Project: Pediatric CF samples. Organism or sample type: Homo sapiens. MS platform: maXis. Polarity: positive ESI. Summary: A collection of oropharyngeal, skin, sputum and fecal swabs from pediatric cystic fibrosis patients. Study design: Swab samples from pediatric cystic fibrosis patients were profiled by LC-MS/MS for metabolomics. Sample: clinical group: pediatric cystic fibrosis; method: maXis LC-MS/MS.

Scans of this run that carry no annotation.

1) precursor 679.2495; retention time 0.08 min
m/z 337.1022 intensité 510; m/z 338.1085 intensité 83; m/z 365.1336 intensité 1000; m/z 366.1382 intensité 182; m/z 367.1399 intensité 34

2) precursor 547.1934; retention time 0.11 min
m/z 233.0743 intensité 209; m/z 337.1026 intensité 1000; m/z 338.1077 intensité 155; m/z 339.1140 intensité 41

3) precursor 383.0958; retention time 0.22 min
m/z 105.0296 intensité 501; m/z 106.0335 intensité 98; m/z 149.0561 intensité 1000; m/z 150.0583 intensité 100; m/z 181.0305 intensité 80; m/z 199.0422 intensité 266; m/z 200.0406 intensité 96; m/z 207.0499 intensité 62; m/z 225.0585 intensité 85; m/z 253.0526 intensité 56; m/z 333.2455 intensité 114; m/z 339.2236 intensité 39; m/z 355.0964 intensité 72; m/z 383.0972 intensité 53

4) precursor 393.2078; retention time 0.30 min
m/z 110.0631 intensité 45; m/z 129.0976 intensité 44; m/z 154.9630 intensité 42; m/z 187.0217 intensité 40; m/z 203.0505 intensité 132; m/z 211.1027 intensité 62; m/z 233.0784 intensité 46; m/z 393.2070 intensité 1000

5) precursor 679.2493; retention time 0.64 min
m/z 243.0957 intensité 21; m/z 337.1028 intensité 430; m/z 338.1061 intensité 100; m/z 365.1336 intensité 1000; m/z 366.1384 intensité 155; m/z 367.1433 intensité 28

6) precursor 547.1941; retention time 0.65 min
m/z 233.0736 intensité 158; m/z 234.0828 intensité 27; m/z 337.1038 intensité 1000; m/z 338.1073 intensité 112

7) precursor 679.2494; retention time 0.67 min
m/z 337.1020 intensité 438; m/z 338.1057 intensité 86; m/z 365.1336 intensité 1000; m/z 366.1363 intensité 151; m/z 367.1393 intensité 45

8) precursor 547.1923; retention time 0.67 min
m/z 233.0783 intensité 164; m/z 234.0797 intensité 32; m/z 337.1011 intensité 1000; m/z 338.1036 intensité 209; m/z 339.1038 intensité 68

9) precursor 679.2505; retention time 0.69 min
m/z 243.0993 intensité 24; m/z 337.1028 intensité 458; m/z 338.1067 intensité 115; m/z 365.1344 intensité 1000; m/z 366.1360 intensité 151

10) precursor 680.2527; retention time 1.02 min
m/z 337.1027 intensité 431; m/z 338.1058 intensité 93; m/z 365.1345 intensité 1000; m/z 366.1360 intensité 231; m/z 367.1384 intensité 33

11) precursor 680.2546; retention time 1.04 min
m/z 337.1023 intensité 658; m/z 338.1062 intensité 103; m/z 365.1335 intensité 1000; m/z 366.1379 intensité 256; m/z 367.1398 intensité 30

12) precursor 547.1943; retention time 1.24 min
m/z 105.0318 intensité 27; m/z 164.9129 intensité 24; m/z 185.1687 intensité 21; m/z 212.9988 intensité 21; m/z 233.0774 intensité 146; m/z 274.0536 intensité 27; m/z 337.1032 intensité 1000; m/z 338.1050 intensité 259

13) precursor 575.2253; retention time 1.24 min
m/z 132.0957 intensité 54; m/z 234.9440 intensité 54; m/z 235.0790 intensité 113; m/z 261.1072 intensité 217; m/z 262.1109 intensité 56; m/z 337.1048 intensité 560; m/z 338.0759 intensité 63; m/z 365.1349 intensité 1000; m/z 365.2791 intensité 50; m/z 366.1352 intensité 305; m/z 366.2552 intensité 54; m/z 378.8820 intensité 64; m/z 444.9003 intensité 54; m/z 459.1681 intensité 53

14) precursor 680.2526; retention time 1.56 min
m/z 337.1026 intensité 423; m/z 338.1060 intensité 150; m/z 365.1331 intensité 1000; m/z 366.1360 intensité 194; m/z 367.1378 intensité 30

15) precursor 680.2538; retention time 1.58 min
m/z 337.1029 intensité 468; m/z 338.1030 intensité 84; m/z 365.1352 intensité 1000; m/z 366.1378 intensité 282; m/z 367.1313 intensité 43

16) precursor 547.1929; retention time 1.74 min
m/z 143.1204 intensité 29; m/z 157.0825 intensité 23; m/z 189.0777 intensité 25; m/z 201.1173 intensité 27; m/z 231.1431 intensité 30; m/z 233.0745 intensité 227; m/z 234.0836 intensité 30; m/z 310.1477 intensité 25; m/z 337.1012 intensité 1000; m/z 338.1070 intensité 316; m/z 392.9522 intensité 33; m/z 394.0655 intensité 24; m/z 427.1085 intensité 22; m/z 472.7701 intensité 23

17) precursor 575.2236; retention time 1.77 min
m/z 216.0924 intensité 53; m/z 217.1481 intensité 63; m/z 233.0771 intensité 166; m/z 261.1071 intensité 358; m/z 262.1077 intensité 117; m/z 283.1073 intensité 51; m/z 292.8842 intensité 61; m/z 316.0424 intensité 61; m/z 337.1006 intensité 1000; m/z 338.1125 intensité 265; m/z 338.2118 intensité 50; m/z 365.1340 intensité 752; m/z 403.1003 intensité 51; m/z 442.1926 intensité 54

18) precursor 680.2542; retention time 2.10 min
m/z 337.1034 intensité 521; m/z 338.1080 intensité 129; m/z 365.1337 intensité 1000; m/z 366.1366 intensité 250; m/z 367.1439 intensité 41

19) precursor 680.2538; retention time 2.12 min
m/z 337.1017 intensité 408; m/z 338.1049 intensité 63; m/z 339.1108 intensité 20; m/z 365.1346 intensité 1000; m/z 366.1375 intensité 160

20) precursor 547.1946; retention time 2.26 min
m/z 233.0772 intensité 121; m/z 337.1017 intensité 1000; m/z 338.1025 intensité 151; m/z 339.1095 intensité 69; m/z 355.0058 intensité 25; m/z 405.2044 intensité 20; m/z 408.1537 intensité 22; m/z 427.9061 intensité 22; m/z 445.1575 intensité 20

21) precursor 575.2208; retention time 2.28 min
m/z 183.0938 intensité 55; m/z 233.0728 intensité 169; m/z 261.1060 intensité 562; m/z 293.0966 intensité 88; m/z 311.0277 intensité 74; m/z 337.1020 intensité 499; m/z 338.0965 intensité 98; m/z 365.1331 intensité 1000; m/z 366.1346 intensité 118; m/z 409.0767 intensité 72; m/z 416.9738 intensité 75; m/z 451.0211 intensité 65; m/z 483.1196 intensité 68; m/z 557.0418 intensité 55

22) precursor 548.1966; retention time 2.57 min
m/z 101.0646 intensité 29; m/z 149.0586 intensité 26; m/z 167.0784 intensité 21; m/z 207.0536 intensité 26; m/z 220.9881 intensité 23; m/z 233.0733 intensité 181; m/z 234.0758 intensité 39; m/z 337.1023 intensité 1000; m/z 338.1090 intensité 240; m/z 339.1100 intensité 31

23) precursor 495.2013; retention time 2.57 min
m/z 185.0752 intensité 87; m/z 194.0631 intensité 66; m/z 241.0991 intensité 70; m/z 253.1271 intensité 64; m/z 282.0187 intensité 56; m/z 296.0515 intensité 62; m/z 310.0733 intensité 64; m/z 315.0081 intensité 87; m/z 337.1025 intensité 1000; m/z 338.1075 intensité 265; m/z 369.1555 intensité 64; m/z 371.0167 intensité 63; m/z 379.9421 intensité 62; m/z 390.9795 intensité 65

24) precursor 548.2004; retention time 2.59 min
m/z 145.0551 intensité 29; m/z 146.0578 intensité 32; m/z 173.1253 intensité 82; m/z 233.0759 intensité 206; m/z 235.0830 intensité 29; m/z 328.1051 intensité 27; m/z 329.1452 intensité 32; m/z 337.1014 intensité 1000; m/z 338.1078 intensité 254; m/z 339.1088 intensité 57; m/z 365.1314 intensité 54; m/z 392.0129 intensité 26; m/z 465.1434 intensité 33; m/z 477.7479 intensité 28

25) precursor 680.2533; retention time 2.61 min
m/z 337.1032 intensité 592; m/z 338.1061 intensité 129; m/z 365.1327 intensité 1000; m/z 366.1367 intensité 226; m/z 367.1406 intensité 46

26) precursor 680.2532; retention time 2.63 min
m/z 337.0586 intensité 21; m/z 337.1033 intensité 414; m/z 338.1063 intensité 144; m/z 365.1346 intensité 1000; m/z 366.1367 intensité 265; m/z 367.1393 intensité 21

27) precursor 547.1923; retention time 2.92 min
m/z 149.0943 intensité 26; m/z 229.1488 intensité 38; m/z 231.1068 intensité 21; m/z 233.0765 intensité 106; m/z 233.1280 intensité 20; m/z 270.1067 intensité 20; m/z 325.0698 intensité 23; m/z 337.1032 intensité 1000; m/z 338.1052 intensité 198; m/z 339.1066 intensité 24; m/z 365.1392 intensité 22; m/z 371.2241 intensité 20; m/z 468.9352 intensité 22; m/z 498.0026 intensité 20

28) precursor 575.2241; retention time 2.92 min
m/z 197.1243 intensité 61; m/z 211.0866 intensité 63; m/z 261.0714 intensité 74; m/z 261.1070 intensité 254; m/z 262.1056 intensité 84; m/z 270.1093 intensité 69; m/z 285.0612 intensité 55; m/z 337.1029 intensité 597; m/z 338.1032 intensité 65; m/z 365.1347 intensité 1000; m/z 366.1357 intensité 235; m/z 366.1762 intensité 55; m/z 460.2607 intensité 54; m/z 477.4198 intensité 55

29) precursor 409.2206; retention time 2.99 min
m/z 129.0978 intensité 383; m/z 131.9930 intensité 283; m/z 149.0569 intensité 327; m/z 160.0423 intensité 420; m/z 167.0348 intensité 255; m/z 173.0882 intensité 509; m/z 185.0766 intensité 406; m/z 201.1181 intensité 659; m/z 251.1210 intensité 287; m/z 258.0531 intensité 245; m/z 277.0873 intensité 313; m/z 349.0719 intensité 381; m/z 391.1906 intensité 1000; m/z 396.1546 intensité 264

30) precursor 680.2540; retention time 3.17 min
m/z 337.1026 intensité 375; m/z 338.1066 intensité 105; m/z 339.1096 intensité 25; m/z 365.1334 intensité 1000; m/z 366.1365 intensité 224; m/z 367.1381 intensité 24
